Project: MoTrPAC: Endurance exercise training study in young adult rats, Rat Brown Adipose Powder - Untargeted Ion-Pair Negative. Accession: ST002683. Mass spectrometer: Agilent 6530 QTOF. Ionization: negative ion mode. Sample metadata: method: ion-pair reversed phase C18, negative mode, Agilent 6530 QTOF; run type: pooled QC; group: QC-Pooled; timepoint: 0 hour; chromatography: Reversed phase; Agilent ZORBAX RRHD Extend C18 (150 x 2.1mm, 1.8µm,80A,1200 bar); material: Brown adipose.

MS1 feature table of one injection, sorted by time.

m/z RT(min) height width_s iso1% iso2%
1039.097 6.87 3.9e3 5 - -
580.119 6.87 3.6e3 4 - -
115.921 6.87 3.4e3 21 - -
1001.921 6.87 3.2e3 5 - -
301.051 6.87 3.1e3 9 - -
346.056 6.87 3.1e3 5 - -
642.065 6.87 3.0e3 5 - -
760.101 6.87 2.4e3 5 - -
555.993 6.87 2.2e3 8 - -
823.120 6.89 1.2e4 6 32 22
669.080 6.89 1.0e4 5 46 53
476.074 6.89 9.7e3 8 - -
361.996 6.89 8.5e3 8 - -
1136.219 6.89 8.2e3 5 55 35
845.103 6.89 6.8e3 6 38 -
1152.184 6.89 6.7e3 5 48 -
927.111 6.89 6.4e3 6 33 -
976.161 6.89 5.7e3 5 - -
1158.198 6.89 5.3e3 5 59 -
143.047 6.89 5.3e3 6 - -
1174.167 6.89 5.0e3 5 56 -
749.082 6.89 4.9e3 6 39 -
851.118 6.89 4.7e3 6 - -
409.984 6.89 4.6e3 5 - -
178.844 6.89 4.6e3 7 - -
588.087 6.89 4.5e3 8 - -
254.078 6.89 4.2e3 6 - -
534.009 6.89 3.6e3 9 - -
943.079 6.89 3.4e3 5 - -
128.036 6.89 3.2e3 7 - -
1130.197 6.89 3.1e3 5 - -
902.125 6.89 3.1e3 6 - -
1192.136 6.89 3.1e3 5 - -
801.127 6.89 3.0e3 6 - -
895.170 6.89 2.9e3 5 - -
1170.157 6.89 2.9e3 5 - -
924.108 6.89 2.6e3 6 - -
666.072 6.89 2.6e3 4 - -
921.094 6.89 2.5e3 5 - -
905.129 6.89 2.4e3 4 - -
841.093 6.89 2.2e3 4 - -
522.054 6.90 1.1e4 9 33 17
733.118 6.90 1.0e4 6 36 19
1037.195 6.90 8.8e3 5 49 30
598.046 6.90 7.6e3 8 - -
755.098 6.90 6.8e3 6 - -
1059.177 6.90 6.2e3 6 57 28
1062.182 6.90 5.8e3 5 46 -
986.188 6.90 5.7e3 5 45 -
344.030 6.90 5.5e3 7 - -
998.142 6.90 4.8e3 5 60 77
288.066 6.90 4.8e3 6 - -
936.196 6.90 4.3e3 5 - -
691.062 6.90 4.1e3 6 - -
1084.161 6.90 3.9e3 6 - -
771.066 6.90 3.8e3 6 - -
1078.147 6.90 3.7e3 4 - -
1196.148 6.90 3.5e3 5 - -
1100.132 6.90 3.1e3 5 - -
978.159 6.90 3.0e3 4 - -
431.962 6.90 2.7e3 5 - -
228.099 6.90 2.6e3 7 - -
520.094 6.90 2.5e3 4 - -
160.008 6.90 2.5e3 5 - -
863.077 6.90 2.5e3 5 - -
1116.104 6.90 2.4e3 4 - -
693.058 6.90 2.4e3 5 - -
777.079 6.90 2.3e3 6 - -
524.005 6.90 2.3e3 9 - -
544.033 6.90 2.2e3 10 - -
1096.119 6.90 2.2e3 5 100 -
486.046 6.92 1.0e4 8 26 -
391.054 6.92 7.5e3 6 - -
629.114 6.92 6.9e3 7 23 -
679.105 6.92 5.7e3 6 - -
448.017 6.92 5.7e3 8 - -
363.993 6.92 5.0e3 7 - -
752.095 6.92 5.0e3 7 - -
338.065 6.92 4.9e3 9 - -
442.003 6.92 4.6e3 8 - -
498.101 6.92 4.5e3 4 - -
383.979 6.92 4.2e3 8 - -
191.020 6.92 4.0e3 6 - -
517.058 6.92 3.6e3 5 - -
382.051 6.92 3.4e3 10 - -
360.013 6.92 3.3e3 4 - -
695.075 6.92 3.2e3 7 - -
1020.123 6.92 3.0e3 5 - -
620.028 6.92 2.9e3 9 - -
498.054 6.92 2.7e3 4 - -
965.061 6.92 2.7e3 6 - -
424.032 6.92 2.5e3 15 - -
949.093 6.92 2.4e3 6 - -
1081.156 6.92 2.3e3 6 - -
427.984 6.94 6.2e3 8 - -
508.027 6.94 5.0e3 9 38 -
432.043 6.94 4.8e3 7 - -
774.076 6.94 2.4e3 6 - -
465.982 6.94 2.1e3 7 - -
440.052 6.95 9.7e3 5 14 -
